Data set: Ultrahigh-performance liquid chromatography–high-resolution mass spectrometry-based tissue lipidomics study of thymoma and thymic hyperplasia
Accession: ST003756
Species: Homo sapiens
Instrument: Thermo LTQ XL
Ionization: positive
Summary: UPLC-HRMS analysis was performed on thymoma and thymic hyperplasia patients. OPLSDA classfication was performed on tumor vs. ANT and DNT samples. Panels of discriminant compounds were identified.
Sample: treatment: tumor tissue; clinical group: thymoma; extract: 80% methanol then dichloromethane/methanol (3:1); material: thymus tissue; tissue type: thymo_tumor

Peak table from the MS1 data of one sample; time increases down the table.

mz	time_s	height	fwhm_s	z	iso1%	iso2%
189.103	25	3.8e4	5	-	-	-
767.687	25	3.5e4	4	1	43	-
382.332	25	2.3e4	6	-	-	-
412.378	25	1.5e4	5	-	-	-
356.353	25	1.2e4	5	-	-	-
675.675	25	1.2e4	6	-	-	-
1010.558	26	1.6e4	6	-	-	-
1011.542	26	1.2e4	6	-	-	-
137.045	27	7.1e4	5	-	-	-
1011.939	27	2.0e4	4	-	-	-
789.669	27	1.2e4	4	-	-	-
422.303	28	1.1e5	5	-	-	-
198.268	28	2.3e4	6	-	-	-
586.335	28	1.5e4	4	-	-	-
133.080	29	8.4e4	8	-	-	-
358.201	29	5.3e4	4	-	-	-
263.146	29	3.0e4	6	-	-	-
388.253	29	2.8e4	4	-	-	-
358.206	29	2.6e4	4	-	-	-
437.234	29	2.1e4	4	-	-	-
229.155	29	2.1e4	6	-	-	-
338.329	29	1.8e4	9	-	-	-
176.128	29	1.5e4	4	-	-	-
365.162	30	4.4e4	5	-	-	-
200.128	30	3.9e4	16	-	-	-
349.183	30	3.2e4	4	-	-	-
393.208	30	2.6e4	4	-	-	-
216.063	30	2.1e4	11	-	-	-
128.018	30	2.1e4	9	-	-	-
284.099	30	1.9e4	9	-	-	-
103.799	30	1.2e4	5	-	-	-
291.070	30	8.3e4	5	-	-	-
258.113	30	4.3e4	4	-	-	-
305.157	30	4.2e4	4	-	-	-
169.058	30	3.5e4	5	-	-	-
280.092	30	3.4e4	4	-	-	-
261.131	30	2.9e4	5	-	-	-
222.190	30	2.0e4	4	-	-	-
120.081	30	1.8e4	8	-	-	-
541.260	30	1.7e4	4	-	-	-
133.073	30	1.2e4	8	-	-	-
287.244	31	8.7e4	15	1	15	-
136.048	31	7.2e4	3	-	-	-
453.208	31	6.1e4	7	1	24	-
248.871	31	6.1e4	6	-	-	-
176.066	31	4.8e4	4	-	-	-
242.926	31	4.6e4	5	-	-	-
226.107	31	4.0e4	6	-	-	-
243.918	31	3.7e4	5	-	-	-
181.009	31	3.1e4	4	-	-	-
429.330	31	2.7e4	10	-	-	-
307.222	31	2.4e4	5	-	-	-
176.041	31	2.1e4	6	-	-	-
192.999	31	2.0e4	6	-	-	-
198.352	31	1.5e4	15	-	-	-
198.190	31	1.4e4	15	-	-	-
281.930	31	1.3e4	6	-	-	-
391.288	31	1.1e4	8	-	-	-
277.105	32	1.0e5	6	-	-	-
198.271	32	6.8e4	15	-	-	-
192.015	32	6.8e4	4	-	-	-
196.984	32	6.3e4	5	-	-	-
409.188	32	5.3e4	5	-	-	-
264.845	32	5.2e4	5	-	-	-
207.014	32	4.5e4	7	-	-	-
207.207	32	4.0e4	5	-	-	-
177.000	32	3.8e4	6	-	-	-
212.958	32	3.7e4	4	-	-	-
259.892	32	3.2e4	4	-	-	-
192.040	32	3.0e4	7	-	-	-
273.494	32	2.9e4	17	-	-	-
164.909	32	2.7e4	5	-	-	-
453.216	32	2.5e4	11	-	-	-
254.816	32	2.2e4	5	-	-	-
129.066	32	2.1e4	11	-	-	-
222.988	32	2.1e4	7	-	-	-
300.202	32	2.0e4	5	-	-	-
261.890	32	2.0e4	4	-	-	-
154.880	32	1.5e4	4	-	-	-
315.428	32	1.4e4	10	-	-	-
268.141	32	1.4e4	4	-	-	-
254.019	32	1.3e4	4	-	-	-
217.166	32	1.3e4	11	-	-	-
148.935	32	1.3e4	5	-	-	-
793.075	32	1.1e4	15	-	-	-
205.097	33	7.8e4	10	-	-	-
207.999	33	7.8e4	8	-	-	-
274.874	33	7.6e4	4	-	-	-
283.742	33	7.6e4	16	-	-	-
258.899	33	6.4e4	5	-	-	-
188.128	33	4.0e4	11	-	-	-
226.105	33	3.7e4	7	-	-	-
162.118	33	3.5e4	11	-	-	-
185.033	33	3.4e4	7	-	-	-
158.965	33	3.4e4	5	-	-	-
497.234	33	3.3e4	6	-	-	-
275.212	33	3.2e4	6	-	-	-
180.883	33	2.8e4	5	-	-	-
262.238	33	2.6e4	8	-	-	-
965.997	33	2.5e4	17	-	-	-
266.842	33	2.4e4	5	-	-	-
800.509	33	2.4e4	17	-	-	-
260.185	33	2.3e4	12	-	-	-
233.079	33	2.2e4	6	-	-	-
269.922	33	2.2e4	5	-	-	-
192.024	33	2.2e4	11	-	-	-
116.891	33	2.1e4	6	-	-	-
207.989	33	2.0e4	6	-	-	-
342.860	33	1.8e4	4	-	-	-
618.238	33	1.7e4	17	-	-	-
241.501	33	1.5e4	18	-	-	-
303.913	33	1.1e4	4	-	-	-
242.080	34	1.0e5	6	-	-	-
204.120	34	8.3e4	9	-	-	-
162.116	34	8.1e4	11	-	-	-
542.213	34	4.0e4	4	-	-	-
162.107	34	3.1e4	11	-	-	-
296.066	34	3.1e4	6	-	-	-
354.178	34	2.8e4	6	-	-	-
172.133	34	2.4e4	11	-	-	-
290.847	34	2.2e4	4	-	-	-
130.086	34	2.2e4	14	-	-	-
524.640	34	1.5e4	6	-	-	-
229.980	34	1.1e4	5	-	-	-
206.886	35	9.5e4	4	-	-	-
124.922	35	9.2e4	6	-	-	-
570.245	35	7.0e4	4	-	-	-
218.212	35	6.4e4	6	-	-	-
223.973	35	4.7e4	9	-	-	-
117.074	35	4.0e4	10	-	-	-
162.119	35	2.9e4	10	-	-	-
491.288	35	2.8e4	6	-	-	-
216.064	35	2.2e4	7	-	-	-
296.256	36	1.0e5	4	-	-	-
133.060	36	9.1e4	10	-	-	-
106.049	36	8.2e4	11	-	-	-
453.180	36	6.8e4	9	-	-	-
398.240	36	6.3e4	7	1	18	-
166.951	36	5.3e4	7	-	-	-
409.161	36	4.5e4	6	-	-	-
437.198	36	3.3e4	7	-	-	-
453.137	36	2.7e4	5	-	-	-
266.152	36	2.5e4	4	-	-	-
245.954	36	2.3e4	7	-	-	-
208.885	36	2.2e4	5	-	-	-
566.225	36	1.9e4	7	-	-	-
437.192	37	1.1e5	7	1	29	-
387.180	37	9.9e4	6	1	20	-
811.307	37	8.1e4	5	1	55	-
400.282	37	7.7e4	7	1	28	-
828.417	37	5.7e4	4	1	50	-
576.315	37	4.6e4	9	-	-	-
618.326	37	4.3e4	6	-	-	-
790.482	37	4.0e4	4	-	-	-
312.230	37	3.4e4	7	-	-	-
551.272	37	2.5e4	7	-	-	-
228.196	37	2.3e4	7	-	-	-
213.075	37	1.8e4	5	-	-	-
248.150	37	1.8e4	12	-	-	-
377.261	37	1.7e4	5	-	-	-
113.293	37	1.4e4	7	-	-	-
334.091	37	5.0e4	6	-	-	-
200.130	37	4.4e4	17	-	-	-
290.269	37	4.3e4	10	-	-	-
275.285	37	3.8e4	7	-	-	-
376.258	37	3.2e4	6	-	-	-
384.307	37	2.5e4	7	-	-	-
444.308	37	2.2e4	5	-	-	-
710.469	37	2.0e4	5	-	-	-
387.185	37	2.0e4	10	-	-	-
546.279	37	1.9e4	12	-	-	-
546.305	37	1.9e4	4	-	-	-
340.282	38	8.9e4	6	1	11	-
649.525	38	8.8e4	5	1	38	-
770.459	38	5.8e4	5	-	-	-
391.352	38	4.6e4	7	-	-	-
710.458	38	3.0e4	4	-	-	-
406.352	38	2.5e4	6	-	-	-
221.060	38	2.1e4	22	-	-	-
748.291	38	1.7e4	4	-	-	-
130.050	39	5.4e4	14	-	-	-
540.305	39	3.0e4	7	-	-	-
400.287	39	2.9e4	7	-	-	-
846.439	39	2.4e4	7	-	-	-
530.273	39	1.8e4	6	-	-	-
589.204	39	1.8e4	9	-	-	-
286.311	40	8.9e4	6	1	14	-
318.307	40	7.4e4	6	-	-	-
432.248	40	4.6e4	6	-	-	-
454.181	40	3.3e4	6	-	-	-
583.253	40	3.0e4	9	-	-	-
644.450	40	2.3e4	5	-	-	-
244.264	41	2.5e4	7	-	-	-
345.203	41	2.4e4	6	-	-	-
422.308	41	2.4e4	9	-	-	-
132.104	41	1.6e4	5	-	-	-
397.269	41	1.3e4	8	-	-	-
482.367	41	1.2e4	4	-	-	-
316.285	42	6.5e4	6	-	-	-
256.264	42	3.9e4	7	-	-	-
370.295	42	2.9e4	6	-	-	-
433.249	42	2.3e4	13	-	-	-
294.243	42	1.2e4	9	-	-	-
388.305	42	1.2e4	4	-	-	-
213.149	42	1.1e4	5	-	-	-
324.274	43	2.8e4	5	-	-	-
189.160	43	1.9e4	13	-	-	-
189.135	43	1.8e4	18	-	-	-
302.313	43	1.8e4	5	-	-	-
471.134	43	1.1e4	4	-	-	-
390.357	44	8.0e4	5	1	17	-
190.126	44	6.3e4	6	-	-	-
263.222	44	3.2e4	5	-	-	-
414.320	44	2.3e4	7	-	-	-
641.365	44	1.8e4	5	-	-	-
318.095	44	1.7e4	4	-	-	-
397.200	44	1.4e4	5	-	-	-
656.493	44	1.2e4	6	-	-	-
434.250	44	1.2e4	6	-	-	-
332.199	44	1.1e4	6	-	-	-
621.301	44	1.1e4	6	-	-	-
836.506	44	1.1e4	6	-	-	-
638.329	45	7.2e4	6	1	27	-
464.336	45	5.6e4	6	1	19	-
597.338	45	2.8e4	5	1	42	-
396.310	45	2.8e4	6	-	-	-
435.155	45	2.5e4	4	1	30	-
258.280	45	2.3e4	5	-	-	-
461.285	45	2.0e4	5	-	-	-
314.342	45	1.9e4	8	-	-	-
505.311	45	1.2e4	5	-	-	-
664.461	45	1.1e4	4	-	-	-
532.384	45	1.1e5	5	1	23	-
553.312	45	7.1e4	5	1	23	-
396.332	45	4.6e4	5	-	-	-
576.409	45	3.5e4	5	1	35	-
417.260	45	2.7e4	6	-	-	-
320.256	45	2.2e4	8	-	-	-
318.240	45	2.1e4	7	-	-	-
484.382	45	1.8e4	6	-	-	-
714.534	45	1.2e4	5	-	-	-
528.409	45	1.1e4	5	-	-	-
316.321	46	9.8e4	5	1	14	-
466.352	46	9.3e4	5	1	26	-
368.425	46	9.2e4	5	1	18	-
422.326	46	6.0e4	5	1	21	-
341.316	46	5.5e4	6	-	-	-
373.314	46	5.3e4	5	-	-	-
214.253	46	4.5e4	5	-	-	-
440.357	46	2.9e4	6	1	22	-
373.234	46	2.4e4	6	-	-	-
301.142	46	1.3e4	6	-	-	-
568.339	47	7.4e4	5	1	23	-
352.306	47	7.4e4	5	-	-	-
428.336	47	3.7e4	5	-	-	-
468.308	47	3.6e4	6	1	23	-
582.294	47	2.8e4	5	1	30	-
449.286	47	1.9e4	5	-	-	-
506.252	47	1.8e4	4	-	-	-
390.336	47	1.5e4	5	-	-	-
620.435	47	1.4e4	6	-	-	-
392.315	47	1.1e4	6	-	-	-
284.295	48	7.2e4	5	1	10	-
526.292	48	5.3e4	6	1	31	-
384.311	48	3.8e4	5	1	21	-
386.326	48	3.1e4	5	-	-	-
354.337	48	2.9e4	5	-	-	-
405.260	48	2.6e4	5	-	-	-
340.230	48	2.0e4	4	-	-	-
366.336	48	1.9e4	5	-	-	-
472.362	48	1.8e4	6	-	-	-
830.618	48	1.3e4	5	-	-	-
361.235	48	1.2e4	6	-	-	-
566.319	48	1.2e4	4	-	-	-
364.261	48	1.1e4	6	-	-	-
385.357	48	1.1e4	5	-	-	-
343.332	49	8.2e4	7	1	19	-
288.200	49	8.0e4	5	1	13	-
329.209	49	5.1e4	5	-	-	-
558.294	49	3.7e4	5	-	-	-
291.254	49	2.9e4	5	-	-	-
285.183	49	1.5e4	4	-	-	-
526.312	49	1.3e4	5	-	-	-
342.373	50	8.4e4	5	1	23	-
478.292	50	8.0e4	5	1	14	-
418.388	50	5.8e4	5	1	16	-
570.354	50	5.6e4	5	1	25	-
474.357	50	5.3e4	5	1	26	-
198.266	50	2.9e4	12	-	-	-
530.286	50	1.7e4	5	-	-	-
247.227	50	1.6e4	5	-	-	-
542.321	50	1.5e4	5	-	-	-
228.269	50	1.1e4	4	-	-	-
148.063	50	1.1e4	6	-	-	-
264.254	51	5.0e4	5	-	-	-
112.087	51	4.5e4	6	-	-	-
482.323	51	3.4e4	6	-	-	-
444.403	51	3.1e4	5	-	-	-
576.330	51	3.1e4	6	-	-	-
573.302	51	1.5e4	9	-	-	-
284.332	51	1.5e4	5	-	-	-
424.301	51	1.5e4	17	-	-	-
634.373	51	1.4e4	4	-	-	-
502.373	51	1.3e4	5	-	-	-
511.302	51	1.2e4	8	-	-	-
528.307	52	5.7e4	5	1	23	-
502.315	52	5.1e4	5	1	25	64
494.383	52	4.5e4	5	1	27	-
524.297	52	3.7e4	7	1	19	-
523.244	52	3.3e4	5	1	25	-
528.328	52	1.7e4	6	-	-	-
600.465	52	1.4e4	4	-	-	-
616.345	52	1.3e4	9	-	-	-
342.337	53	2.5e4	5	-	-	-
556.441	53	1.7e4	5	-	-	-
485.287	53	1.4e4	5	-	-	-
401.332	53	1.4e4	4	-	-	-
100.087	53	1.4e4	5	-	-	-
526.410	53	1.2e4	5	-	-	-
452.360	53	1.0e4	9	-	-	-
496.319	54	8.8e4	7	1	16	-
368.352	54	3.1e4	5	-	-	-
336.326	54	3.0e4	8	-	-	-
264.066	54	2.7e4	23	-	-	-
512.415	54	2.3e4	5	-	-	-
311.014	54	2.0e4	27	-	-	-
468.389	54	1.7e4	7	-	-	-
302.215	54	1.6e4	5	-	-	-
674.461	54	1.5e4	5	-	-	-
392.293	54	1.4e4	9	-	-	-
332.331	54	1.4e4	13	-	-	-
572.370	55	8.9e4	5	1	33	-
352.307	55	6.3e4	5	-	-	-
530.323	55	5.4e4	6	1	26	-
390.277	55	2.8e4	6	-	-	-
478.328	55	2.4e4	7	-	-	-
570.456	55	2.2e4	6	1	39	-
625.622	55	2.0e4	4	-	-	-
520.398	55	1.7e4	5	-	-	-
1017.685	55	5.0e4	4	1	59	-
278.248	55	4.9e4	7	-	-	-
560.310	55	4.6e4	5	1	35	-
124.086	55	3.0e4	6	-	-	-
614.481	55	1.4e4	7	-	-	-
397.379	55	1.1e4	7	-	-	-
124.337	55	1.0e4	4	-	-	-
299.306	56	4.8e4	6	-	-	-
497.357	56	4.5e4	7	-	-	-
198.267	56	3.6e4	8	-	-	-
462.297	56	2.2e4	6	1	29	-
424.363	56	1.8e4	7	-	-	-
374.302	56	1.7e4	6	-	-	-
429.328	56	1.7e4	14	-	-	-
965.984	56	1.4e4	11	-	-	-
534.450	57	8.8e4	5	1	29	-
482.405	57	3.8e4	6	-	-	-
430.408	57	3.7e4	19	1	14	-
268.300	57	3.5e4	5	-	-	-
526.430	57	3.3e4	6	1	29	-
975.641	57	3.0e4	4	1	41	-
949.625	57	2.5e4	5	1	71	-
380.336	57	2.3e4	5	-	-	-
326.305	57	2.2e4	7	-	-	-
479.329	57	1.4e4	8	-	-	-
504.340	57	1.1e4	12	-	-	-
312.326	57	1.1e4	8	-	-	-
502.387	57	1.1e4	9	-	-	-
505.344	57	1.1e4	5	-	-	-
256.300	58	4.0e4	9	-	-	-
336.311	58	3.9e4	5	-	-	-
254.248	58	3.5e4	5	-	-	-
496.394	58	3.2e4	7	1	40	-
232.206	58	2.6e4	5	-	-	-
490.458	58	2.6e4	5	-	-	-
533.502	58	2.4e4	5	1	50	-
292.285	58	1.8e4	5	-	-	-
324.290	58	1.8e4	4	-	-	-
531.272	58	1.7e4	5	-	-	-
446.420	58	1.3e4	5	-	-	-
242.248	58	1.3e4	6	-	-	-
476.275	58	1.1e4	5	-	-	-
328.321	59	1.4e4	7	-	-	-
339.345	59	1.3e4	37	-	-	-
402.394	60	7.8e4	5	1	17	-
506.360	60	4.1e4	8	1	28	-
312.363	60	3.3e4	5	-	-	-
438.377	60	3.0e4	6	1	26	-
394.352	60	3.0e4	6	-	-	-
351.323	60	2.8e4	5	-	-	-
533.430	60	2.8e4	6	1	36	-
506.324	60	2.5e4	7	1	27	-
338.332	60	1.3e4	26	-	-	-
623.316	60	1.2e4	8	-	-	-
308.044	61	2.8e4	6	-	-	-
302.246	61	2.3e4	5	-	-	-
318.220	61	1.6e4	5	-	-	-
384.360	61	1.3e4	15	-	-	-
933.629	61	1.1e4	4	-	-	-
369.384	62	8.2e4	6	1	17	-
232.173	62	3.6e4	6	-	-	-
